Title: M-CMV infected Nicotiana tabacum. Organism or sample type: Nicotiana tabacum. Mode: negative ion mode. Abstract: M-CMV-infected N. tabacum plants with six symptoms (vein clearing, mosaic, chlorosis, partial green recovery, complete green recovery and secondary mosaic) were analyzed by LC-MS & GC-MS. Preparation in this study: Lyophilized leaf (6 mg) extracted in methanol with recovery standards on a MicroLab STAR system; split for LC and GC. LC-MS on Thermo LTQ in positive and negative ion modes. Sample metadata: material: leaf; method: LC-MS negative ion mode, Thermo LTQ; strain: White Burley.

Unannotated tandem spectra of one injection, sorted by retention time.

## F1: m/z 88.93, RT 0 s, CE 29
peaks <- data.frame(productMz = c(88.01, 88.68),
  relInt = c(13, 100))

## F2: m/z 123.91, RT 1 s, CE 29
peaks <- data.frame(productMz = c(61.78, 78.92, 79.69, 104.80, 123.77),
  relInt = c(100, 12, 72, 8, 34))

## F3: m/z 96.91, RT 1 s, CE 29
peaks <- data.frame(productMz = c(52.64, 96.68),
  relInt = c(4, 100))

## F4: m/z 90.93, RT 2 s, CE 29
peaks <- data.frame(productMz = c(59.05, 73.08, 90.78),
  relInt = c(1, 1, 100))

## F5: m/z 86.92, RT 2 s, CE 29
peaks <- data.frame(productMz = c(85.75, 86.72),
  relInt = c(10, 100))

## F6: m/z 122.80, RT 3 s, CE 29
peaks <- data.frame(productMz = c(58.74, 59.61, 78.92, 92.28, 94.83, 102.95, 103.82, 104.93, 105.88, 122.82),
  relInt = c(2, 2, 3, 2, 2, 1, 5, 16, 1, 100))

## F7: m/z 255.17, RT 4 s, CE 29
peaks <- data.frame(productMz = c(111.95, 128.75, 137.22, 203.03, 211.24, 235.78, 236.91, 239.06, 242.81, 255.08),
  relInt = c(3, 4, 4, 4, 18, 13, 65, 4, 5, 100))

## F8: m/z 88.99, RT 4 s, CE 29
peaks <- data.frame(productMz = c(87.71, 88.69),
  relInt = c(8, 100))

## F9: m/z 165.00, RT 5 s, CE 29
peaks <- data.frame(productMz = c(74.80, 101.88, 102.80, 120.87, 132.96, 135.93, 136.83, 146.82, 148.83, 165.10),
  relInt = c(22, 67, 23, 32, 24, 30, 75, 28, 100, 44))

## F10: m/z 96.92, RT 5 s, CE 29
peaks <- data.frame(productMz = c(52.59, 96.69),
  relInt = c(4, 100))

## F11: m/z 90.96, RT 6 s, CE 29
peaks <- data.frame(productMz = c(88.76, 90.76),
  relInt = c(1, 100))

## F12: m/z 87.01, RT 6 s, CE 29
peaks <- data.frame(productMz = c(85.79, 86.70),
  relInt = c(9, 100))

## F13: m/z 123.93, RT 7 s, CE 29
peaks <- data.frame(productMz = c(61.70, 79.42, 103.76, 104.72, 123.81),
  relInt = c(100, 88, 4, 4, 28))

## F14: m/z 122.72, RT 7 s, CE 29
peaks <- data.frame(productMz = c(59.88, 77.81, 93.70, 94.94, 103.71, 104.73, 122.89),
  relInt = c(8, 5, 3, 1, 3, 8, 100))

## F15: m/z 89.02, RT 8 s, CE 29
peaks <- data.frame(productMz = c(87.68, 88.69),
  relInt = c(6, 100))

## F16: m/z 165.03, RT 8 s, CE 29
peaks <- data.frame(productMz = c(73.70, 101.94, 102.87, 120.80, 133.09, 135.82, 136.82, 146.97, 148.83, 165.05),
  relInt = c(26, 100, 28, 51, 29, 23, 77, 37, 80, 34))

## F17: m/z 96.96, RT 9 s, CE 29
peaks <- data.frame(productMz = c(52.65, 96.72),
  relInt = c(3, 100))

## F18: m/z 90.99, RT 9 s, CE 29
peaks <- data.frame(productMz = c(88.93, 90.77),
  relInt = c(1, 100))

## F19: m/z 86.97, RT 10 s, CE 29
peaks <- data.frame(productMz = c(85.71, 86.79),
  relInt = c(6, 100))

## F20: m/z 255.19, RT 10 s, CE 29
peaks <- data.frame(productMz = c(124.68, 181.04, 192.93, 210.21, 211.11, 226.67, 235.89, 237.03, 238.19, 255.26),
  relInt = c(8, 12, 6, 9, 7, 9, 12, 60, 17, 100))

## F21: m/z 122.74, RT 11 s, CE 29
peaks <- data.frame(productMz = c(59.70, 77.84, 91.90, 92.82, 93.96, 103.06, 103.88, 104.78, 122.95),
  relInt = c(8, 6, 1, 4, 2, 2, 4, 4, 100))

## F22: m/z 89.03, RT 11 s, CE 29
peaks <- data.frame(productMz = c(87.82, 88.77),
  relInt = c(9, 100))

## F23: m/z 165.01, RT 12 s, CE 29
peaks <- data.frame(productMz = c(74.72, 101.81, 120.70, 132.90, 135.95, 136.90, 146.82, 148.84, 149.84, 165.10),
  relInt = c(20, 69, 51, 30, 37, 100, 32, 71, 20, 32))

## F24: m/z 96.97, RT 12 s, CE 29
peaks <- data.frame(productMz = c(52.66, 96.64),
  relInt = c(2, 100))

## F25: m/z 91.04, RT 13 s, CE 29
peaks <- data.frame(productMz = c(88.82, 90.81),
  relInt = c(2, 100))

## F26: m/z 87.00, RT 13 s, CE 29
peaks <- data.frame(productMz = c(86.70),
  relInt = c(100))

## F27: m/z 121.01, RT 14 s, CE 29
peaks <- data.frame(productMz = c(60.80, 89.01, 91.84, 92.88, 100.83, 102.89, 120.84),
  relInt = c(2, 1, 1, 12, 1, 5, 100))

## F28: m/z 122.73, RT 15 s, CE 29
peaks <- data.frame(productMz = c(60.11, 77.70, 92.84, 94.67, 103.91, 105.04, 122.83),
  relInt = c(3, 3, 4, 4, 8, 2, 100))

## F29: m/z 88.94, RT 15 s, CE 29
peaks <- data.frame(productMz = c(58.97, 70.88, 88.75),
  relInt = c(1, 1, 100))

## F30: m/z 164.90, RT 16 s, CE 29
peaks <- data.frame(productMz = c(74.82, 100.90, 101.79, 120.76, 132.96, 135.94, 136.98, 146.90, 148.86, 164.98),
  relInt = c(33, 27, 85, 69, 33, 27, 100, 25, 96, 39))
